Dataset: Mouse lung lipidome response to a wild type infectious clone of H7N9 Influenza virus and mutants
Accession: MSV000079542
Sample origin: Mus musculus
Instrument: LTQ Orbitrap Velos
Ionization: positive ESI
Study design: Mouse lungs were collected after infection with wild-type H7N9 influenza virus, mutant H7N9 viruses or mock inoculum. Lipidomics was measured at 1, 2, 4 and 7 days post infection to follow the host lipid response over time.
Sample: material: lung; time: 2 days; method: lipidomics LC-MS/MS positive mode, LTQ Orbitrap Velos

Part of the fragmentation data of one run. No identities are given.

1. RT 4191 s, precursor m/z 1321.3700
       m/z (Th)    Relative (%)
        669.511              29
        755.096              58
        988.883              36
       1103.067               9
       1163.313              28
       1187.075              39
       1202.277              73
       1261.352              45
       1262.141              34
       1264.245             100
       1303.400              62
       1304.440              46

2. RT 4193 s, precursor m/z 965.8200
       m/z (Th)    Relative (%)
        327.247              12
        387.400               8
        437.341               8
        578.479              25
        590.636              11
        591.603              13
        601.630               8
        603.635              12
        604.670              34
        620.563              18
        621.491              10
        629.491               9
        631.689              12
        633.558               8
        664.657              11
        665.649              22
        666.592              28
        669.688               9
        683.633              20
        691.658              13
        849.889              11
        878.011              13
        912.849              14
        929.929              24
        930.862              19
        947.442              13
        948.081              80
        948.961             100

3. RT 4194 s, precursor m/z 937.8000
       m/z (Th)    Relative (%)
        590.500               7
        603.530              16
        604.555              35
        615.648               7
        616.642               9
        636.619               5
        637.543               8
        638.537              20
        640.644               8
        902.876               6
        920.135              10
        920.829             100

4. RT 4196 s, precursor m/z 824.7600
       m/z (Th)    Relative (%)
        523.556              12
        524.540              30
        525.538              22
        549.614              35
        550.568             100
        551.542              93
        552.547              26
        553.546              21
        577.579              10
        578.596              38
        579.579              36
        806.776               7
        807.786              14

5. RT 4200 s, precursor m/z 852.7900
       m/z (Th)    Relative (%)
        549.597               7
        550.540              27
        551.521              59
        552.530              85
        553.517              55
        571.488              24
        575.603               5
        576.520              15
        577.569              56
        578.549              82
        579.547             100
        580.570              63
        581.583              45
        597.527              22
        599.538              18
        605.617               8
        606.618              17
        607.561              12
        625.597               7
        711.588               5
        834.863               8
        835.830              42
        852.794              17

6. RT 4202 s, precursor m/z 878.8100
       m/z (Th)    Relative (%)
        109.102              15
        184.073              86
        238.231              12
        304.768              13
        510.788              11
        510.844              12
        539.412              12
        574.491              18
        577.511              64
        578.513             100
        579.517              42
        599.503              18
        604.536              21
        605.546              24
        606.547              36
        607.161              14
        607.553              27
        621.482              50
        622.491              43
        629.164              12
        730.204              13

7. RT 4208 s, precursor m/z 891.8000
       m/z (Th)    Relative (%)
        573.629              10
        574.526               8
        575.575              23
        576.604              43
        577.618              11
        578.556              11
        590.641               8
        591.559              58
        592.541             100
        593.393              13
        594.650               7
        602.595              10
        603.751               7
        604.661              20
        617.573              25
        618.588              60
        619.595              26
        620.597              51
        621.608               5
        838.928               6
        846.853               6
        856.801              49
        873.874              20
        874.814              81

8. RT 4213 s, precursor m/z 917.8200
       m/z (Th)    Relative (%)
        575.672               6
        577.562               4
        578.632               7
        600.719               6
        601.597              17
        602.682              20
        603.689              11
        604.498              10
        617.608              41
        618.579             100
        619.754              13
        620.686              22
        872.942               5
        882.815              36
        899.822               7
        900.859              73

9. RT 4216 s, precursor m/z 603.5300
       m/z (Th)    Relative (%)
        135.095              10
        149.115               9
        151.118               4
        163.128               7
        165.149               5
        177.141               4
        245.225               6
        246.220               5
        247.258              24
        263.251              14
        264.243              11
        265.261             100
        266.236              14
        319.273              18
        320.267              19
        321.314              23
        322.267               4
        339.318              25
        340.273               7
        510.544               6
        511.552               5
        528.540              13
        529.538              21
        546.567              16
        547.536              11
        584.568               4

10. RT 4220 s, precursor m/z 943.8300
       m/z (Th)    Relative (%)
        575.605              10
        576.566              62
        577.615              46
        578.616              10
        601.726              42
        602.701              28
        604.659              36
        615.585              27
        616.632              55
        618.689              23
        660.624              43
        661.576              50
        663.513              14
        687.592              22
        783.932              12
        813.704              11
        871.871               9
        882.012              11
        883.928              44
        885.107              28
        898.872              49
        901.951              10
        908.064              10
        908.982              11
        909.629               9
        911.718              11
        925.966             100
        926.924              46

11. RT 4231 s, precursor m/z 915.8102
       m/z (Th)    Relative (%)
        590.568               7
        591.613               4
        592.608              13
        593.654              12
        594.571              14
        600.594               7
        601.613              38
        602.543              46
        603.589               5
        604.560               4
        615.555              32
        616.611              62
        617.567              22
        618.628              54
        619.596               5
        628.590               5
        629.898               7
        633.607               6
        644.805               5
        880.905              16
        896.926               5
        897.867              18
        898.882             100
        899.662               5

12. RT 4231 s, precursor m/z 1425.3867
       m/z (Th)    Relative (%)
        325.128              18
        327.913               5
        341.108              12
        342.099              14
        355.157              65
        356.384              11
        357.171              23
        429.265             100
        431.081              45
        502.369               4
        503.221              45
        504.161              16
       1097.462               9
       1113.303              20
       1169.259              23
       1171.082              16
       1393.474               7

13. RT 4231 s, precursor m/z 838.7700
       m/z (Th)    Relative (%)
        537.565              18
        538.539              44
        539.533              38
        549.541               5
        550.559              18
        551.569              21
        552.604              25
        553.585              18
        563.596              28
        564.573              91
        565.577             100
        566.569              11
        567.596               8
        577.581              14
        578.580              44
        579.556              48
        592.588               8
        593.612              10
        820.892               8
        821.828              20

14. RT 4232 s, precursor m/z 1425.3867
       m/z (Th)    Relative (%)
        325.047               8
        325.904              13
        327.026               5
        328.180               5
        341.025              49
        355.058              62
        356.034              12
        359.069               6
        369.342               4
        384.976              10
        415.010              16
        429.150             100
        430.114              42
        503.135              44
        504.195              26
        577.172              15
        578.806              10
        707.969               9
       1170.862              14
       1295.675               7
       1328.274               5
       1362.239               6
       1390.148               7

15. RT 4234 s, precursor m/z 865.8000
       m/z (Th)    Relative (%)
        261.190              25
        289.232              18
        507.502              18
        509.550              31
        525.526              66
        527.534              95
        543.528              30
        545.526              30
        553.557              41
        563.543              18
        564.574              58
        565.558             100
        566.571              79
        567.571              17
        571.599              21
        577.573              31
        578.608              46
        579.574              54
        580.619              44
        581.537              20
        583.549              27
        590.580              34
        591.564              68
        592.574              67
        605.595              21
        606.599              19
        847.845              37
        848.836              52

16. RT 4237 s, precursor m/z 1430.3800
       m/z (Th)    Relative (%)
        326.272              38
        355.178             100
        357.220              52
        359.181              46
        429.111             100
        430.206              75
        432.128              24
        727.781              93
       1172.457              58

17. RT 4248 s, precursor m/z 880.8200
       m/z (Th)    Relative (%)
        577.591              18
        578.573              33
        579.571              80
        580.563             100
        581.573              56
        597.506               7
        599.553              67
        603.555               8
        604.582              16
        605.582              39
        606.586              59
        607.572              42
        608.535               4
        623.513               5
        625.555              46
        862.821               6
        863.828              32

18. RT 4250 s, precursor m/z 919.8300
       m/z (Th)    Relative (%)
        542.473               8
        563.618               9
        565.305               8
        577.615              24
        578.569              13
        580.508               7
        591.697              12
        592.713              10
        598.593               9
        602.593               8
        603.685              21
        604.606              54
        615.590              10
        617.559              25
        618.660              36
        619.583              70
        620.614             100
        621.548              26
        623.530              61
        635.605              10
        637.665              70
        638.657              16
        639.617              71
        663.554              25
        727.851               9
        874.986              11
        901.861              48
        902.896              72

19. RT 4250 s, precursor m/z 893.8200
       m/z (Th)    Relative (%)
        576.587               5
        577.605              21
        578.551              35
        591.563               7
        592.546               5
        593.542              23
        594.546              44
        595.622               3
        597.594               4
        601.624               5
        602.584               8
        606.585               4
        611.480              16
        613.570               7
        619.548              26
        620.572              64
        621.583               4
        623.408               9
        625.655               4
        637.632               6
        858.879              16
        875.723               8
        876.817              20
        893.816             100

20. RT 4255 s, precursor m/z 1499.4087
       m/z (Th)    Relative (%)
        325.948              16
        341.054              85
        341.957              28
        355.111              59
        356.142              34
        429.133             100
        430.118              56
        503.161              24
        504.127              84
        651.301               5
        766.735              11
        898.617               8
       1170.381              13
       1481.405              13

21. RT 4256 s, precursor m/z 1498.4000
       m/z (Th)    Relative (%)
        327.175               9
        341.095              42
        355.079             100
        429.183              91
        489.047               5
        503.143              44
        577.203               7
        594.119              17
        655.180              14
        813.726               4
        897.441               5
        994.541              12
       1230.432               9
       1243.215               8
       1336.389              12
       1389.569               5
       1420.411              10
       1442.945              10
       1463.139              14
       1465.376              14
       1468.786               7
       1480.467              27

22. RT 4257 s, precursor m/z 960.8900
       m/z (Th)    Relative (%)
        521.353              14
        577.638              13
        578.627              21
        579.754              18
        601.611              21
        603.677              14
        604.546              22
        617.549              51
        619.686              60
        633.596              57
        660.674              20
        661.667              13
        687.639              12
        799.736              12
        832.706              12
        872.786              17
        884.835              13
        897.981              25
        899.655              32
        900.831              19
        902.828              27
        916.047              26
        918.693              14
        925.266              42
        925.975              26
        942.352              15
        943.200             100
        943.854              82

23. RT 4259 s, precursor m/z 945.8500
       m/z (Th)    Relative (%)
        368.451              19
        577.568              51
        578.665              45
        589.685              17
        599.716              13
        603.613              46
        604.635              57
        605.628              21
        616.830              18
        617.795              39
        618.760              24
        620.788              17
        630.752              36
        646.725              31
        663.878              12
        681.728              21
        689.696              40
        722.876              12
        854.969              16
        882.926              23
        885.899              35
        886.724              14
        891.924              13
        901.016              29
        903.863              34
        910.089              14
        927.949             100
        928.866              36

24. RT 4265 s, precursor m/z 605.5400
       m/z (Th)    Relative (%)
        135.094              13
        136.116               4
        137.120               4
        149.131              10
        151.132               6
        163.154               6
        165.159               6
        247.264              26
        248.248              19
        249.227               4
        263.287               5
        264.314               6
        265.261             100
        266.238              77
        267.239              19
        319.282               6
        320.283               8
        321.289              16
        322.287              14
        323.307               5
        339.303              16
        340.280              21
        341.280              11
        530.541              23
        531.540               8
        548.539               5

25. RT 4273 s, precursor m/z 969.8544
       m/z (Th)    Relative (%)
        262.993               5
        373.699               4
        395.482               4
        577.358               8
        581.938               6
        603.620               5
        604.274               5
        605.679              10
        619.211               5
        620.713               5
        621.707               8
        654.587               6
        655.756               7
        670.913               7
        685.525              17
        687.882               4
        769.915               4
        781.553               4
        809.927               5
        910.049              16
        913.191               5
        924.824               9
        925.879               5
        934.005              15
        934.875              13
        951.214              10
        952.007             100
        952.929              84

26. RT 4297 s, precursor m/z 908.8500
       m/z (Th)    Relative (%)
        579.589               9
        580.624              11
        581.581               6
        599.633               4
        603.613               6
        604.580              15
        605.602              44
        606.590              75
        607.613             100
        608.597              95
        609.586              56
        625.568              25
        627.555              37
        633.654               7
        634.625               8
        635.664              11
        891.107               4
        891.873              28

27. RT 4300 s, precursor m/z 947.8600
       m/z (Th)    Relative (%)
        578.676               9
        579.662              16
        603.527              21
        604.646              23
        605.750              37
        606.674              58
        617.587              11
        618.746              41
        619.780              44
        620.654             100
        631.685              31
        632.700              19
        647.758              21
        648.741              63
        649.680              14
        650.652               9
        662.646              14
        665.641               8
        692.021               9
        695.746               9
        799.943               9
        803.053               8
        887.864              13
        902.117              29
        902.991               9
        912.968              28
        929.929              83
        930.934              66

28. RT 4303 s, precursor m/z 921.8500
       m/z (Th)    Relative (%)
        383.316               5
        576.656               7
        577.591               6
        579.620               7
        580.781               5
        583.555              10
        600.565               5
        602.620               8
        605.697              25
        606.572              48
        607.488               5
        619.625              48
        620.616             100
        621.645              38
        622.676              56
        623.697              18
        625.641               6
        634.634               7
        637.585              10
        639.701               7
        648.648              11
        858.877               6
        876.878               8
        886.144               6
        886.975              20
        891.554               8
        903.848              33
        904.846              26

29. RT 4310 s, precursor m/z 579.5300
       m/z (Th)    Relative (%)
        123.080              13
        125.052               5
        135.066               6
        137.085              17
        151.097              11
        165.162              10
        179.122               4
        221.190               9
        239.183             100
        240.177              16
        248.228               7
        249.285              14
        265.234              33
        266.249              40
        267.264              70
        313.346               5
        321.283               7
        322.272               7
        323.352               6
        504.532               5

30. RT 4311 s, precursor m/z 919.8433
       m/z (Th)    Relative (%)
        591.701               7
        592.644               9
        603.604              27
        604.660              49
        605.617               5
        606.568               9
        617.668               6
        618.610              10
        619.616              44
        620.640             100
        622.064               4
        632.680               7
        646.600               7
        901.917               5
        902.916              29
